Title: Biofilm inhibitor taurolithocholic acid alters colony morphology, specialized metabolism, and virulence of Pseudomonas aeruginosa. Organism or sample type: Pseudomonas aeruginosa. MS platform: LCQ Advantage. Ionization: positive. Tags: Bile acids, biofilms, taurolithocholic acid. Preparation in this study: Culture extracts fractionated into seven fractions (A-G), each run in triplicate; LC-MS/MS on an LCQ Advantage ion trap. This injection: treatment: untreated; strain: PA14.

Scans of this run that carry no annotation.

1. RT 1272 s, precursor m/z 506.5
strong (>30%): 506.8 394.1 483.0 356.6 460.7 456.9 476.3 497.4
medium (5-30%): 459.7 492.8 297.7 282.5 366.8 359.2

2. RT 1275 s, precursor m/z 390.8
strong (>30%): 148.9 278.6 166.7
medium (5-30%): 260.5 259.9 112.6 180.6
weak (<5%): 163.0

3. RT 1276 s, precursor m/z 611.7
strong (>30%): 355.8 354.8
medium (5-30%): 387.5 577.6 371.7 298.3 386.3 284.6 299.5 370.6 593.6
weak (<5%): 373.4 313.0

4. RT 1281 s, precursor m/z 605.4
strong (>30%): 549.1 493.1
medium (5-30%): 605.1 425.6 594.9 410.1 369.7

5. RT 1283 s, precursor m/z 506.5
strong (>30%): 491.8 350.9 417.6 394.7 365.1 475.6 490.2 368.0 427.2 384.3 456.5 396.9 496.8 391.7

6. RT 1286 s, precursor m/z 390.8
strong (>30%): 148.8 278.6 166.6
medium (5-30%): 260.3 162.9

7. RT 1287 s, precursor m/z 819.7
strong (>30%): 730.1 623.5 723.8 698.0 400.8 818.2 807.5 674.5 772.8 606.6 706.7 786.5 819.9
medium (5-30%): 801.3

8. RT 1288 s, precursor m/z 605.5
strong (>30%): 549.2 605.2
medium (5-30%): 492.9 595.0 425.5 493.5
weak (<5%): 426.2

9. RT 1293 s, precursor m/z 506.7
strong (>30%): 506.3 487.7 491.4
medium (5-30%): 366.4 489.5 468.1 267.1 278.9 483.1 490.5 331.1 455.7 284.7 394.7

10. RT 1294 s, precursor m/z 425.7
strong (>30%): 312.6 384.3 407.9 310.9
medium (5-30%): 388.6 392.7 189.9 406.9 325.2 200.3

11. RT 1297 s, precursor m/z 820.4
strong (>30%): 816.0 625.4 774.0 594.1 576.8 624.7 803.0 693.0 751.6 820.3
medium (5-30%): 578.8 623.4 648.5 461.2

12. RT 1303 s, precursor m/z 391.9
strong (>30%): 278.6 148.8 260.4 166.6
weak (<5%): 259.2

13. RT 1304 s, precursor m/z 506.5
strong (>30%): 506.2 492.4 360.6 484.2 307.3 423.7 479.1
medium (5-30%): 431.6 305.0 487.6 361.5 378.4 450.1 382.6

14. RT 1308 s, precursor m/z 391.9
strong (>30%): 278.6 148.9 166.6 260.4
medium (5-30%): 259.4
weak (<5%): 163.1

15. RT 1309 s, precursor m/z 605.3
strong (>30%): 549.1 493.1 605.1
medium (5-30%): 425.4 595.0 369.4 436.8

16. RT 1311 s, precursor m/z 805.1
strong (>30%): 414.0 412.9
medium (5-30%): 608.3 805.4 786.9
weak (<5%): 736.6 775.7

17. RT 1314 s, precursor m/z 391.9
strong (>30%): 278.6 148.8 166.7 260.5
medium (5-30%): 259.7
weak (<5%): 279.7

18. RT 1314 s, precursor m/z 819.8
strong (>30%): 820.0 818.3 772.7 729.4 321.1 737.1 675.7
medium (5-30%): 605.2 704.3 708.1 413.3 626.8 638.5 378.0

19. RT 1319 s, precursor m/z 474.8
strong (>30%): 352.3 380.2 394.3 334.5 366.4 474.9 362.6
medium (5-30%): 348.6 365.7 316.9 378.9 350.5 364.9 351.3

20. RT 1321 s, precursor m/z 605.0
strong (>30%): 549.0 492.9
medium (5-30%): 425.5 594.8 604.9 369.6 418.2 421.4

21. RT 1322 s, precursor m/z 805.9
strong (>30%): 693.8 413.2 619.3 806.0 768.7 414.7 414.0 790.0 758.7 731.3 677.5
medium (5-30%): 692.3 478.7 770.0

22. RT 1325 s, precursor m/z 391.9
strong (>30%): 278.6 148.8 166.6
medium (5-30%): 260.5 259.9
weak (<5%): 180.7 112.6

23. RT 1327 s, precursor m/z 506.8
strong (>30%): 506.5 392.8 368.4 497.5 490.0 349.0 382.2 376.5 470.3 426.6 359.0
medium (5-30%): 477.7 476.5 380.3

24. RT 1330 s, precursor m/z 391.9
strong (>30%): 148.9 278.7 166.7 260.4
weak (<5%): 180.6

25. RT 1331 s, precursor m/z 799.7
strong (>30%): 637.2 748.3 782.0
medium (5-30%): 763.9 753.9

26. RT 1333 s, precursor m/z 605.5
strong (>30%): 549.2 493.1 605.1
medium (5-30%): 595.0 425.6 369.4

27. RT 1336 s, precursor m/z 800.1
strong (>30%): 800.4
medium (5-30%): 754.9 725.0 777.5 674.4 734.1 473.2 474.3 698.6 753.9 583.9
weak (<5%): 651.7

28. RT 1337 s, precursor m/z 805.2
strong (>30%): 414.0 412.9
medium (5-30%): 805.1 435.2 419.2 683.7 771.9 658.2
weak (<5%): 803.5

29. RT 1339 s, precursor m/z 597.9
strong (>30%): 541.3 361.8
medium (5-30%): 485.0 417.5 597.7 418.3 498.4 466.9 305.5 410.8 298.5 354.4 402.1 579.0

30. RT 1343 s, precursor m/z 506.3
strong (>30%): 425.9 368.5 490.0 474.6
medium (5-30%): 460.9 456.1 476.2 386.4 408.3 238.2 402.0 316.3 485.7 261.3

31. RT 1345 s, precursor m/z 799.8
strong (>30%): 709.8 634.4 408.9 777.1 567.0
medium (5-30%): 651.0 604.0 767.3 800.0 679.0 643.5

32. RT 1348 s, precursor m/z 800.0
strong (>30%): 350.5 409.7 754.0 500.8 721.4 734.3 687.1 791.3 800.1 792.5 763.7
medium (5-30%): 710.1 738.0 461.5

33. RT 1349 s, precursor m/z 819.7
strong (>30%): 704.1 774.4 442.9 818.0 706.9 427.5 754.0 696.7 716.1 722.5 799.1 526.3 700.2 800.6

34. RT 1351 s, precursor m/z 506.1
strong (>30%): 506.3 442.7 435.5 390.6
medium (5-30%): 449.7 348.8 470.9 438.1 464.0 490.1 382.4 335.3 460.8 419.3

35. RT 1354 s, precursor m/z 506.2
strong (>30%): 506.2 390.9 377.4 433.6 469.8 448.1 204.7 393.8
medium (5-30%): 427.4 442.3 262.4 477.6 485.6 488.7

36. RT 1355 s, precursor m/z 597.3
strong (>30%): 541.2 361.5 417.4 484.9 354.5 578.9 597.0
medium (5-30%): 305.3 498.5 298.4 480.5 595.0 391.0 418.1

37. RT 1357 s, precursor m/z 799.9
strong (>30%): 603.9 672.0 800.1 665.0 699.0 485.5
medium (5-30%): 770.2 761.2 509.2 577.6 426.1 767.2 444.0

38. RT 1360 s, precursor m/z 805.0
strong (>30%): 414.0 413.0
medium (5-30%): 804.8
weak (<5%): 677.1

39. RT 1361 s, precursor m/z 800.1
strong (>30%): 800.1
medium (5-30%): 720.5 770.1 408.4 730.2 643.3 703.9

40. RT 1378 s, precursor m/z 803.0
strong (>30%): 675.8 758.9 690.4 790.9
medium (5-30%): 766.8 793.5 489.9 741.7 430.0 254.0

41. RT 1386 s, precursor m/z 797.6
strong (>30%): 602.9 787.1 723.2 743.0 788.5 537.8 617.0 787.8 499.8
medium (5-30%): 708.9 769.8 780.5 589.0 759.0

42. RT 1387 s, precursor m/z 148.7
strong (>30%): 116.5 134.5 148.9
medium (5-30%): 133.6 72.8 86.6

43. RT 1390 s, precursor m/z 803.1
strong (>30%): 802.9 709.2 607.6 505.3
medium (5-30%): 430.1 536.7 742.1 783.6 628.6 752.8 774.8 784.2

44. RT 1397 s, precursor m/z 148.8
strong (>30%): 116.6 148.7 134.4
medium (5-30%): 85.8 130.7

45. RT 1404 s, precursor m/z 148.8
strong (>30%): 116.5 148.8
medium (5-30%): 134.3 129.6

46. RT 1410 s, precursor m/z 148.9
strong (>30%): 116.5 148.8
medium (5-30%): 134.5 129.6 115.9
weak (<5%): 119.7

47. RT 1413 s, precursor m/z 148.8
strong (>30%): 116.5 148.8
medium (5-30%): 134.3 115.7

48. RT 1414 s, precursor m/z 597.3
strong (>30%): 541.0 417.7 361.5 485.1 578.9 354.5 305.7 541.7
medium (5-30%): 242.6 386.2 466.7 497.9 410.6 484.0

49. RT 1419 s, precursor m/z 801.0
strong (>30%): 800.9 785.6 674.1 310.4

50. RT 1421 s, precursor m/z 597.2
strong (>30%): 541.3 361.7 417.6 579.0 305.7 354.6
medium (5-30%): 484.9 466.8 410.7 498.6 386.4 249.7 298.5 497.8

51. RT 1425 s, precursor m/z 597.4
strong (>30%): 541.2 417.7 361.7
medium (5-30%): 354.5 484.9 305.6 578.9 498.3 410.3 298.6 186.5 249.8 485.5 466.7

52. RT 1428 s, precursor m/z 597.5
strong (>30%): 541.2 417.6 485.0 361.5
medium (5-30%): 579.0 305.5 354.5 466.7 362.1 498.2 579.9 410.7 298.5 480.5

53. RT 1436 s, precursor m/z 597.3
strong (>30%): 541.2 417.8 485.1 361.8 578.9 305.7
medium (5-30%): 354.8 249.7 242.5 466.7 579.9 498.2 298.6 193.7

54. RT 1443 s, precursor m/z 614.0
strong (>30%): 376.6 433.3 575.0 610.7 568.7 498.6 391.1 462.8 614.1
medium (5-30%): 575.8 428.4 595.4 256.5 557.7

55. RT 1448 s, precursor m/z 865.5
strong (>30%): 506.3 474.9
medium (5-30%): 491.6 492.4 505.2 334.5 352.5 488.0 366.3
weak (<5%): 504.2 348.6 490.3 486.2 316.8

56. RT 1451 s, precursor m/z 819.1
strong (>30%): 819.2 459.6 446.5 661.6
medium (5-30%): 629.1 809.2 638.1 666.9 348.9 757.0 754.4 691.5 445.6 741.5

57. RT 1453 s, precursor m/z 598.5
strong (>30%): 541.7 418.3
medium (5-30%): 485.6 361.9 598.2 354.6 410.9 417.5 306.3 299.8

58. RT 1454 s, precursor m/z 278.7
strong (>30%): 166.6 148.9
medium (5-30%): 165.9
weak (<5%): 180.6 258.7

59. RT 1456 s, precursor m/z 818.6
strong (>30%): 803.7 564.7 723.8 804.4 752.8 699.8 786.5 366.5 609.3
medium (5-30%): 280.4 477.4 748.8 816.4 518.9

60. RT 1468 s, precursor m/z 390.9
strong (>30%): 148.9 278.6 166.7
medium (5-30%): 260.3
weak (<5%): 112.5 180.5
